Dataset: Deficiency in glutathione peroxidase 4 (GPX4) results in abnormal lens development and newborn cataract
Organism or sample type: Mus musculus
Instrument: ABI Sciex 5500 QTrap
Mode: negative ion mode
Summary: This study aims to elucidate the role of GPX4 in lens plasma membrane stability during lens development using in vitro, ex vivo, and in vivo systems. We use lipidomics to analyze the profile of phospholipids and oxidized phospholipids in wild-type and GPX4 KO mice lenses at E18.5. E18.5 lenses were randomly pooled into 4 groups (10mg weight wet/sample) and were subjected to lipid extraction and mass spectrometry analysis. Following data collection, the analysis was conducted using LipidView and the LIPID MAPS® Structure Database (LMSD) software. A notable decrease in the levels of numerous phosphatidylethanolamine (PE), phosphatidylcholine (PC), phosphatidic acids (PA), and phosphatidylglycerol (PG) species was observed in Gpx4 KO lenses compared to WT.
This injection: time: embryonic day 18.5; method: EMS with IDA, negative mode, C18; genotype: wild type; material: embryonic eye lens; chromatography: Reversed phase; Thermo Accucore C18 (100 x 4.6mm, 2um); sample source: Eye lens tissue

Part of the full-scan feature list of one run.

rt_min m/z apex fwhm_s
1.52 266.9 6.7e7 2
1.53 211.0 6.4e7 8
1.53 268.9 5.8e7 4
1.53 271.0 5.6e7 4
1.53 209.0 5.3e7 4
1.53 213.0 3.2e7 7
2.13 236.3 2.0e7 3
2.14 473.3 3.2e8 2
2.14 281.4 1.1e8 3
2.14 255.4 8.2e7 2
2.14 283.3 8.2e7 5
2.14 221.3 6.6e7 3
2.14 253.4 6.0e7 2
2.14 325.3 2.4e7 2
2.14 227.4 1.9e7 7
2.14 311.3 1.8e7 4
2.29 201.9 1.2e7 9
3.61 215.1 5.0e6 8
4.39 255.3 1.2e7 12
4.77 473.3 6.4e7 4
4.77 205.2 1.5e7 4
4.86 255.4 2.4e7 3
4.97 255.3 8.5e6 4
5.00 300.3 1.6e7 5
5.00 281.4 1.4e7 4
5.04 473.4 1.2e7 7
5.08 255.4 3.5e7 3
5.16 281.4 1.4e7 10
5.16 683.4 7.0e6 6
5.17 299.3 1.4e8 7
6.30 283.4 1.3e7 7
6.44 307.1 6.0e6 6
6.49 283.3 1.6e7 5
6.49 214.3 7.5e6 8
6.74 255.4 4.7e7 5
6.74 312.5 3.0e7 7
7.02 303.4 3.9e7 9
7.83 255.4 1.9e7 13
7.87 281.3 1.6e7 8
8.12 281.3 1.8e7 5
8.12 368.4 6.5e6 5
8.23 368.4 8.0e6 6
8.61 284.4 2.3e7 3
8.62 360.2 5.0e6 6
8.68 359.3 2.1e7 3
8.87 359.2 1.6e7 10
8.91 427.2 1.8e7 3
9.44 312.4 2.4e7 8
9.86 312.4 6.7e7 4
10.23 312.5 1.8e7 5
10.44 883.5 4.2e7 4
10.75 279.1 1.1e7 6
11.41 885.5 7.0e7 7
11.42 861.5 5.5e6 4
11.48 887.6 1.9e7 7
11.53 788.5 1.2e7 7
11.58 762.5 1.4e7 3
11.64 747.6 2.1e7 4
11.71 687.6 1.4e7 7
11.71 742.7 1.2e7 3
11.71 688.5 1.2e7 3
11.73 717.5 2.8e7 4
11.78 716.6 9.2e7 4
11.78 690.6 3.7e7 6
11.78 743.5 1.6e7 4
11.83 742.6 3.0e7 4
11.86 764.6 1.6e7 5
11.89 717.6 2.1e7 4
11.92 714.5 7.0e6 6
11.96 217.1 1.3e7 6
11.99 743.6 1.2e7 4
12.03 768.6 1.8e7 6
12.06 269.1 1.0e7 4
12.07 590.3 5.2e7 2
12.07 320.4 3.2e7 3
12.12 772.6 1.2e8 3
12.12 798.6 8.9e7 4
12.12 775.6 3.8e7 4
12.12 776.6 3.3e7 4
12.12 887.5 1.2e7 5
12.12 311.3 1.0e7 4
12.13 748.6 1.9e8 4
12.13 722.6 1.0e8 4
12.13 774.6 4.4e7 4
12.13 802.6 2.9e7 2
12.14 816.6 1.2e8 3
12.14 698.6 3.3e7 6
12.16 790.6 2.4e7 6
12.16 740.6 1.1e7 5
12.17 227.3 8.7e7 3
12.17 255.4 6.4e7 4
12.17 253.4 6.4e7 3
12.17 724.6 2.2e7 5
12.17 672.6 1.7e7 3
12.17 283.4 8.0e6 6
12.21 792.5 2.1e7 6
12.21 800.5 1.4e7 5
12.25 535.6 1.4e7 2
12.28 742.6 1.2e8 4
12.28 766.6 3.6e7 4
